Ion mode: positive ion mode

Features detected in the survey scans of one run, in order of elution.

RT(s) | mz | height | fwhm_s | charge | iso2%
1057 | 102.096 | 2.2e1 | 6 | - | -
1058 | 622.376 | 3.8e1 | 6 | - | -
1058 | 545.437 | 2.7e1 | 5 | - | -
1058 | 512.481 | 2.7e1 | 4 | - | -
1058 | 799.611 | 2.5e1 | 5 | - | -
1058 | 607.546 | 5.6e1 | 8 | - | -
1058 | 601.488 | 4.7e1 | 13 | - | -
1058 | 401.919 | 4.6e1 | 8 | - | -
1058 | 651.603 | 4.4e1 | 5 | - | -
1058 | 671.565 | 3.7e1 | 12 | - | -
1058 | 796.677 | 3.2e1 | 5 | - | -
1058 | 740.631 | 3.2e1 | 5 | - | -
1059 | 675.592 | 4.4e1 | 5 | - | -
1059 | 669.553 | 3.9e1 | 4 | - | -
1059 | 326.857 | 2.9e1 | 12 | - | -
1059 | 578.520 | 6.9e1 | 6 | - | -
1059 | 658.559 | 6.7e1 | 5 | - | -
1059 | 716.606 | 5.0e1 | 8 | - | -
1059 | 1021.541 | 5.0e1 | 6 | 1 | -
1059 | 1217.659 | 2.9e1 | 4 | - | -
1059 | 841.715 | 2.5e1 | 7 | - | -
1059 | 939.666 | 1.8e1 | 4 | - | -
1060 | 761.645 | 3.0e1 | 4 | - | -
1060 | 703.803 | 2.9e1 | 6 | - | -
1060 | 1106.575 | 2.4e1 | 6 | - | -
1060 | 1043.709 | 1.8e1 | 4 | - | -
1060 | 674.580 | 7.6e1 | 7 | - | -
1060 | 537.871 | 4.9e1 | 5 | - | -
1060 | 1314.612 | 4.5e1 | 9 | - | -
1060 | 570.561 | 2.4e1 | 5 | - | -
1060 | 1113.655 | 2.4e1 | 9 | - | -
1061 | 1110.670 | 6.7e1 | 6 | - | -
1061 | 657.540 | 4.6e1 | 7 | - | -
1061 | 903.649 | 3.6e1 | 5 | - | -
1061 | 273.158 | 3.5e1 | 11 | - | -
1061 | 703.815 | 3.3e1 | 4 | - | -
1061 | 1149.677 | 3.1e1 | 4 | - | -
1061 | 1550.463 | 2.0e1 | 6 | - | -
1061 | 877.749 | 7.2e1 | 5 | - | -
1061 | 1110.683 | 6.9e1 | 9 | - | -
1061 | 1042.697 | 6.8e1 | 8 | - | -
1061 | 1178.660 | 6.3e1 | 5 | - | -
1061 | 741.809 | 6.0e1 | 12 | - | -
1061 | 628.529 | 5.0e1 | 13 | - | -
1061 | 560.464 | 4.1e1 | 9 | - | -
1061 | 1346.573 | 3.2e1 | 6 | - | -
1061 | 1149.717 | 2.8e1 | 4 | - | -
1061 | 713.599 | 2.5e1 | 3 | - | -
1061 | 1007.678 | 2.1e1 | 5 | - | -
1061 | 909.691 | 2.1e1 | 8 | - | -
1062 | 734.713 | 7.1e1 | 10 | - | -
1062 | 630.538 | 7.0e1 | 10 | - | -
1062 | 605.856 | 6.6e1 | 10 | - | -
1062 | 870.701 | 5.8e1 | 11 | - | -
1062 | 1013.730 | 4.7e1 | 7 | - | -
1062 | 609.404 | 4.2e1 | 4 | - | -
1062 | 441.271 | 3.8e1 | 9 | - | -
1062 | 533.434 | 3.6e1 | 12 | - | -
1062 | 1081.707 | 3.2e1 | 6 | - | -
1062 | 1222.635 | 3.2e1 | 10 | - | -
1062 | 294.927 | 2.3e1 | 6 | - | -
1062 | 583.457 | 2.2e1 | 5 | - | -
1062 | 645.541 | 7.1e1 | 6 | - | -
1062 | 672.581 | 6.5e1 | 4 | - | -
1062 | 673.833 | 6.4e1 | 12 | - | -
1062 | 809.791 | 6.3e1 | 4 | - | -
1062 | 617.516 | 6.3e1 | 9 | - | -
1062 | 1142.609 | 4.9e1 | 7 | - | -
1062 | 730.626 | 4.7e1 | 5 | - | -
1062 | 642.531 | 4.1e1 | 4 | - | -
1062 | 537.478 | 3.5e1 | 4 | - | -
1062 | 1450.588 | 2.9e1 | 8 | - | -
1062 | 1518.525 | 2.4e1 | 2 | - | -
1063 | 686.584 | 5.3e1 | 9 | - | -
1063 | 734.737 | 5.0e1 | 6 | - | -
1063 | 1006.662 | 4.8e1 | 11 | - | -
1063 | 717.628 | 3.0e1 | 8 | - | -
1063 | 525.462 | 2.7e1 | 3 | - | -
1063 | 977.676 | 2.6e1 | 7 | - | -
1063 | 752.622 | 2.2e1 | 4 | - | -
1063 | 602.519 | 6.4e1 | 9 | - | -
1063 | 938.684 | 6.0e1 | 7 | - | -
1063 | 619.538 | 6.0e1 | 3 | - | -
1063 | 659.569 | 4.6e1 | 7 | - | -
1063 | 627.510 | 4.4e1 | 6 | - | -
1063 | 589.498 | 3.9e1 | 6 | - | -
1063 | 1421.676 | 3.0e1 | 4 | - | -
1063 | 446.853 | 2.2e1 | 5 | - | -
1064 | 1074.647 | 5.6e1 | 8 | - | -
1064 | 401.913 | 5.6e1 | 6 | - | -
1064 | 635.568 | 5.4e1 | 6 | - | -
1064 | 654.541 | 5.1e1 | 4 | - | -
1064 | 579.508 | 4.9e1 | 8 | - | -
1064 | 670.556 | 4.9e1 | 6 | - | -
1064 | 822.441 | 4.6e1 | 4 | - | -
1064 | 760.670 | 4.5e1 | 8 | - | -
1064 | 625.589 | 3.2e1 | 6 | - | -
1064 | 635.832 | 2.1e1 | 6 | - | -
1064 | 704.610 | 7.1e1 | 5 | - | -
1064 | 568.526 | 7.0e1 | 7 | - | -
1064 | 564.502 | 6.9e1 | 2 | - | -
1064 | 616.526 | 6.6e1 | 7 | - | -
1064 | 647.563 | 6.6e1 | 5 | - | -
1064 | 702.615 | 6.3e1 | 4 | - | -
1064 | 600.496 | 4.4e1 | 6 | - | -
1064 | 551.492 | 4.2e1 | 5 | - | -
1064 | 537.469 | 3.5e1 | 3 | - | -
1064 | 215.120 | 2.5e1 | 4 | - | -
1064 | 854.731 | 2.3e1 | 4 | - | -
1065 | 588.498 | 6.4e1 | 4 | - | -
1065 | 714.611 | 5.6e1 | 4 | - | -
1065 | 671.554 | 5.3e1 | 3 | - | -
1065 | 697.573 | 4.5e1 | 4 | - | -
1065 | 639.603 | 4.1e1 | 5 | - | -
1065 | 679.636 | 3.5e1 | 6 | - | -
1065 | 625.482 | 3.0e1 | 8 | - | -
1065 | 494.425 | 1.9e1 | 3 | - | -
1065 | 591.515 | 7.1e1 | 19 | - | -
1065 | 658.562 | 6.9e1 | 3 | - | -
1065 | 688.600 | 6.7e1 | 3 | - | -
1065 | 538.486 | 6.3e1 | 13 | - | -
1065 | 550.487 | 6.2e1 | 6 | - | -
1065 | 647.578 | 5.9e1 | 7 | - | -
1065 | 567.515 | 4.1e1 | 9 | - | -
1065 | 522.458 | 3.7e1 | 6 | - | -
1065 | 571.437 | 3.1e1 | 5 | - | -
1065 | 441.267 | 3.1e1 | 5 | - | -
1065 | 743.603 | 2.2e1 | 3 | - | -
1065 | 644.844 | 1.4e1 | 4 | - | -
1066 | 630.526 | 6.6e1 | 4 | - | -
1066 | 593.519 | 5.9e1 | 6 | - | -
1066 | 659.554 | 5.7e1 | 5 | - | -
1066 | 601.496 | 4.7e1 | 4 | - | -
1066 | 669.556 | 4.6e1 | 4 | - | -
1066 | 1021.566 | 3.3e1 | 4 | - | -
1066 | 756.633 | 2.9e1 | 4 | - | -
1066 | 1346.556 | 2.7e1 | 5 | - | -
1066 | 511.462 | 2.3e1 | 3 | - | -
1066 | 517.403 | 2.0e1 | 4 | - | -
1066 | 722.619 | 6.4e1 | 4 | - | -
1066 | 540.501 | 5.1e1 | 6 | - | -
1066 | 684.564 | 4.7e1 | 4 | - | -
1066 | 585.476 | 3.9e1 | 5 | - | -
1066 | 559.442 | 3.3e1 | 6 | - | -
1066 | 666.768 | 3.2e1 | 5 | - | -
1066 | 506.427 | 2.7e1 | 5 | - | -
1066 | 1113.641 | 1.8e1 | 3 | - | -
1067 | 692.618 | 7.1e1 | 5 | - | -
1067 | 633.549 | 7.1e1 | 7 | - | -
1067 | 668.577 | 5.4e1 | 3 | - | -
1067 | 549.465 | 4.0e1 | 5 | - | -
1067 | 605.524 | 7.0e1 | 10 | - | -
1067 | 712.609 | 4.4e1 | 10 | - | -
1067 | 512.481 | 3.2e1 | 5 | - | -
1067 | 569.538 | 3.0e1 | 10 | - | -
1070 | 137.969 | 5.4e1 | 3 | - | -
1070 | 101.012 | 3.6e1 | 2 | - | -
1070 | 311.877 | 3.3e1 | 3 | - | -
1070 | 215.885 | 3.1e1 | 4 | - | -
1071 | 158.002 | 6.5e1 | 7 | - | -
1071 | 217.857 | 3.2e1 | 4 | - | -
1071 | 520.690 | 2.6e1 | 6 | - | -
1072 | 126.971 | 4.2e1 | 4 | - | -
1072 | 130.008 | 3.1e1 | 6 | - | -
1072 | 239.882 | 6.5e1 | 5 | - | -
1072 | 446.684 | 2.7e1 | 5 | - | -
1072 | 343.800 | 1.8e1 | 4 | - | -
1073 | 253.896 | 7.6e1 | 5 | - | -
1073 | 353.808 | 5.6e1 | 4 | - | -
1073 | 370.811 | 4.9e1 | 6 | - | -
1073 | 412.712 | 2.1e1 | 3 | - | -
1073 | 415.711 | 1.2e1 | 4 | - | -
1073 | 425.729 | 4.5e1 | 4 | - | -
1073 | 413.711 | 3.7e1 | 4 | - | -
1073 | 174.954 | 2.9e1 | 3 | - | -
1073 | 479.671 | 1.8e1 | 4 | - | -
1074 | 131.932 | 7.4e1 | 3 | - | -
1074 | 172.957 | 7.1e1 | 5 | - | -
1074 | 133.931 | 2.1e1 | 4 | - | -
1074 | 199.981 | 2.8e1 | 5 | - | -
1075 | 180.983 | 1.2e1 | 4 | - | -
1075 | 169.975 | 6.1e1 | 9 | - | -
1075 | 420.759 | 3.7e1 | 4 | - | -
1075 | 111.520 | 2.5e1 | 3 | - | -
1075 | 217.851 | 1.7e1 | 3 | - | -
1075 | 127.976 | 1.3e1 | 6 | - | -
1076 | 494.775 | 2.8e1 | 4 | - | -
1076 | 109.023 | 1.7e1 | 3 | - | -
1076 | 140.992 | 1.7e1 | 4 | - | -
1076 | 156.968 | 4.8e1 | 13 | - | -
1076 | 110.522 | 3.7e1 | 14 | - | -
1076 | 143.037 | 1.4e1 | 7 | - | -
1076 | 480.665 | 1.1e1 | 4 | - | -
1076 | 247.936 | 1.1e1 | 4 | - | -
1077 | 171.993 | 7.0e1 | 11 | - | -
1077 | 363.771 | 3.3e1 | 6 | - | -
1077 | 102.015 | 2.2e1 | 7 | - | -
1077 | 304.874 | 4.6e1 | 4 | - | -
1078 | 147.968 | 6.1e1 | 13 | - | -
1078 | 145.931 | 3.9e1 | 3 | - | -
1078 | 163.993 | 1.1e1 | 4 | - | -
1079 | 246.857 | 5.3e1 | 6 | - | -
1079 | 143.966 | 3.4e1 | 4 | - | -
1079 | 210.917 | 2.6e1 | 3 | - | -
1079 | 131.971 | 2.5e1 | 11 | - | -
1079 | 185.916 | 2.2e1 | 8 | - | -
1079 | 405.769 | 2.0e1 | 3 | - | -
1079 | 159.966 | 6.6e1 | 8 | - | -
1079 | 112.961 | 5.6e1 | 26 | - | -
1079 | 117.942 | 2.6e1 | 4 | - | -
1079 | 109.023 | 1.3e1 | 3 | - | -
1079 | 578.609 | 1.2e1 | 8 | - | -
1080 | 338.825 | 4.6e1 | 3 | - | -
1080 | 236.939 | 2.5e1 | 8 | - | -
1080 | 102.019 | 1.9e1 | 9 | - | -
1080 | 125.467 | 1.3e1 | 6 | - | -
1080 | 318.790 | 1.2e1 | 4 | - | -
1080 | 185.959 | 3.4e1 | 6 | - | -
1080 | 210.921 | 2.9e1 | 4 | - | -
1080 | 363.762 | 2.8e1 | 6 | - | -
1081 | 414.721 | 4.6e1 | 10 | - | -
1081 | 199.980 | 1.7e1 | 5 | - | -
1081 | 332.852 | 1.2e1 | 3 | - | -
1082 | 408.756 | 2.8e1 | 5 | - | -
1082 | 117.939 | 2.7e1 | 5 | - | -
1082 | 304.881 | 2.1e1 | 8 | - | -
1082 | 163.987 | 1.3e1 | 4 | - | -
1082 | 334.856 | 5.3e1 | 8 | - | -
1082 | 223.902 | 2.1e1 | 7 | - | -
1083 | 310.830 | 3.5e1 | 5 | - | -
1083 | 125.472 | 1.5e1 | 10 | - | -
1083 | 172.959 | 1.4e1 | 5 | - | -
1083 | 153.943 | 1.4e1 | 4 | - | -
1083 | 140.997 | 1.1e1 | 6 | - | -
1083 | 165.447 | 4.3e1 | 14 | - | -
1083 | 275.880 | 3.7e1 | 5 | - | -
1083 | 149.957 | 2.7e1 | 3 | - | -
1083 | 127.460 | 1.6e1 | 10 | - | -
1083 | 562.599 | 1.2e1 | 2 | - | -
1084 | 185.953 | 2.9e1 | 4 | - | -
1085 | 234.941 | 7.3e1 | 11 | - | -
1085 | 310.837 | 4.3e1 | 10 | - | -
1085 | 410.741 | 2.5e1 | 11 | - | -
1085 | 100.513 | 2.0e1 | 4 | - | -
1086 | 287.879 | 5.9e1 | 10 | - | -
1086 | 159.969 | 5.9e1 | 4 | - | -
1087 | 185.961 | 2.4e1 | 6 | - | -
1087 | 285.875 | 1.3e1 | 2 | - | -
1087 | 142.963 | 6.7e1 | 17 | - | -
1087 | 244.863 | 2.3e1 | 9 | - | -
1087 | 415.713 | 1.5e1 | 5 | - | -
1088 | 143.963 | 3.9e1 | 6 | - | -
1088 | 293.830 | 4.1e1 | 8 | - | -
1089 | 241.878 | 2.7e1 | 6 | - | -
1089 | 210.918 | 1.9e1 | 3 | - | -
1089 | 386.812 | 1.1e1 | 4 | - | -
1089 | 159.966 | 6.1e1 | 6 | - | -
1089 | 338.822 | 3.4e1 | 9 | - | -
1089 | 288.872 | 1.2e1 | 8 | - | -
1090 | 293.835 | 4.3e1 | 8 | - | -
1090 | 259.885 | 3.4e1 | 4 | - | -
1090 | 285.873 | 1.7e1 | 3 | - | -
1091 | 318.778 | 1.8e1 | 9 | - | -
1091 | 153.946 | 1.4e1 | 5 | - | -
1091 | 117.935 | 2.3e1 | 7 | - | -
1092 | 100.510 | 1.5e1 | 9 | - | -
1093 | 408.761 | 3.3e1 | 7 | - | -
1094 | 276.880 | 2.1e1 | 7 | - | -
1094 | 131.970 | 1.6e1 | 4 | - | -
1094 | 126.975 | 1.2e1 | 3 | - | -
1095 | 241.874 | 2.2e1 | 7 | - | -
1095 | 140.947 | 1.2e1 | 3 | - | -
1095 | 263.856 | 3.0e1 | 5 | - | -
1095 | 363.781 | 3.0e1 | 4 | - | -
1095 | 256.875 | 2.0e1 | 2 | - | -
1097 | 118.945 | 2.1e1 | 2 | - | -
1097 | 100.514 | 1.8e1 | 3 | - | -
1098 | 217.852 | 1.6e1 | 2 | - | -
1098 | 186.955 | 5.2e1 | 2 | - | -
1099 | 108.965 | 1.1e1 | 10 | - | -
1100 | 338.821 | 3.2e1 | 5 | - | -
1100 | 263.853 | 2.9e1 | 6 | - | -
1102 | 304.870 | 1.3e1 | 3 | - | -
1102 | 186.952 | 4.6e1 | 4 | - | -
1103 | 145.928 | 2.8e1 | 7 | - | -
1104 | 258.873 | 6.9e1 | 7 | - | -
1104 | 158.004 | 1.5e1 | 4 | - | -
1104 | 139.967 | 4.9e1 | 20 | - | -
1105 | 234.943 | 1.5e1 | 5 | - | -
1106 | 145.935 | 3.9e1 | 4 | - | -
1106 | 163.945 | 1.8e1 | 4 | - | -
1106 | 159.969 | 3.2e1 | 4 | - | -
1106 | 114.966 | 2.6e1 | 4 | - | -
1107 | 158.002 | 2.0e1 | 8 | - | -
1108 | 258.877 | 6.2e1 | 9 | - | -
1108 | 263.853 | 3.1e1 | 3 | - | -
1108 | 310.831 | 1.7e1 | 6 | - | -
1108 | 146.940 | 1.8e1 | 3 | - | -
1109 | 100.936 | 1.6e1 | 4 | - | -
1109 | 118.948 | 4.1e1 | 11 | - | -
1110 | 112.964 | 1.4e1 | 3 | - | -
1110 | 128.954 | 6.1e1 | 18 | - | -
1111 | 143.960 | 4.8e1 | 38 | - | -
1112 | 111.973 | 2.0e1 | 3 | - | -
1112 | 154.962 | 1.6e1 | 8 | - | -
1113 | 263.858 | 2.5e1 | 4 | - | -
1114 | 186.955 | 3.6e1 | 10 | - | -
1114 | 117.935 | 2.7e1 | 5 | - | -
1115 | 146.936 | 2.0e1 | 3 | - | -
1115 | 408.765 | 1.8e1 | 9 | - | -
1116 | 453.757 | 1.2e1 | 3 | - | -
1117 | 130.971 | 6.2e1 | 5 | - | -
1117 | 100.940 | 2.4e1 | 8 | - | -
1117 | 241.874 | 1.5e1 | 7 | - | -
1118 | 139.969 | 4.2e1 | 5 | - | -
1118 | 135.950 | 2.8e1 | 3 | - | -
1118 | 112.957 | 1.5e1 | 5 | - | -
1118 | 258.873 | 3.8e1 | 9 | - | -
1119 | 154.967 | 1.7e1 | 9 | - | -
1120 | 100.936 | 2.2e1 | 6 | - | -
1120 | 145.932 | 3.9e1 | 5 | - | -
1120 | 135.946 | 2.6e1 | 7 | - | -
1120 | 158.002 | 1.5e1 | 7 | - | -
1121 | 408.754 | 1.8e1 | 5 | - | -
1122 | 163.939 | 1.3e1 | 8 | - | -
1123 | 142.959 | 3.4e1 | 6 | - | -
1123 | 246.856 | 3.0e1 | 6 | - | -
1125 | 107.955 | 2.6e1 | 24 | - | -
1126 | 258.877 | 3.2e1 | 5 | - | -
1127 | 135.950 | 2.5e1 | 6 | - | -
1128 | 114.973 | 1.9e1 | 4 | - | -
1128 | 112.961 | 1.2e1 | 11 | - | -
1129 | 159.963 | 1.8e1 | 7 | - | -
1130 | 246.852 | 2.7e1 | 9 | - | -
1130 | 258.879 | 3.1e1 | 4 | - | -
1130 | 163.938 | 1.7e1 | 4 | - | -
1131 | 118.944 | 6.9e1 | 7 | - | -
1131 | 139.967 | 2.7e1 | 3 | - | -
1132 | 114.969 | 1.9e1 | 5 | - | -
1132 | 112.956 | 1.4e1 | 5 | - | -
1135 | 258.876 | 2.7e1 | 10 | - | -
1135 | 130.970 | 3.7e1 | 5 | - | -
1135 | 263.855 | 2.3e1 | 5 | - | -
1136 | 142.964 | 2.5e1 | 8 | - | -
1136 | 107.950 | 1.9e1 | 6 | - | -
1138 | 186.954 | 3.2e1 | 13 | - | -
1138 | 159.966 | 1.7e1 | 5 | - | -
1139 | 246.849 | 1.6e1 | 6 | - | -
1139 | 135.946 | 3.3e1 | 12 | - | -
1141 | 145.935 | 4.3e1 | 3 | - | -
1141 | 112.963 | 1.2e1 | 5 | - | -
1142 | 100.937 | 2.4e1 | 31 | - | -
1144 | 113.966 | 7.2e1 | 3 | - | -
1144 | 142.962 | 2.5e1 | 11 | - | -
1144 | 130.969 | 4.6e1 | 10 | - | -
1144 | 143.960 | 3.4e1 | 8 | - | -
1146 | 107.955 | 2.2e1 | 9 | - | -
1146 | 128.955 | 4.1e1 | 14 | - | -
1146 | 195.908 | 1.5e1 | 4 | - | -
1147 | 117.938 | 5.3e1 | 49 | - | -
1147 | 158.004 | 1.2e1 | 5 | - | -
1147 | 263.853 | 1.2e1 | 4 | - | -
1148 | 258.877 | 2.3e1 | 5 | - | -
1149 | 146.935 | 1.5e1 | 7 | - | -
1149 | 145.933 | 4.3e1 | 4 | - | -
1150 | 186.956 | 2.1e1 | 3 | - | -
1152 | 159.962 | 1.2e1 | 4 | - | -
1153 | 107.957 | 1.6e1 | 4 | - | -
1154 | 107.954 | 2.3e1 | 12 | - | -
1154 | 163.940 | 1.7e1 | 5 | - | -
1156 | 258.877 | 1.8e1 | 6 | - | -
1157 | 128.956 | 4.1e1 | 3 | - | -
1159 | 145.932 | 4.6e1 | 16 | - | -
1160 | 102.017 | 1.1e1 | 5 | - | -
1161 | 130.970 | 3.5e1 | 6 | - | -
1161 | 142.962 | 2.0e1 | 9 | - | -
1162 | 146.938 | 2.0e1 | 4 | - | -
1162 | 114.966 | 1.2e1 | 3 | - | -
1167 | 100.936 | 1.4e1 | 4 | - | -
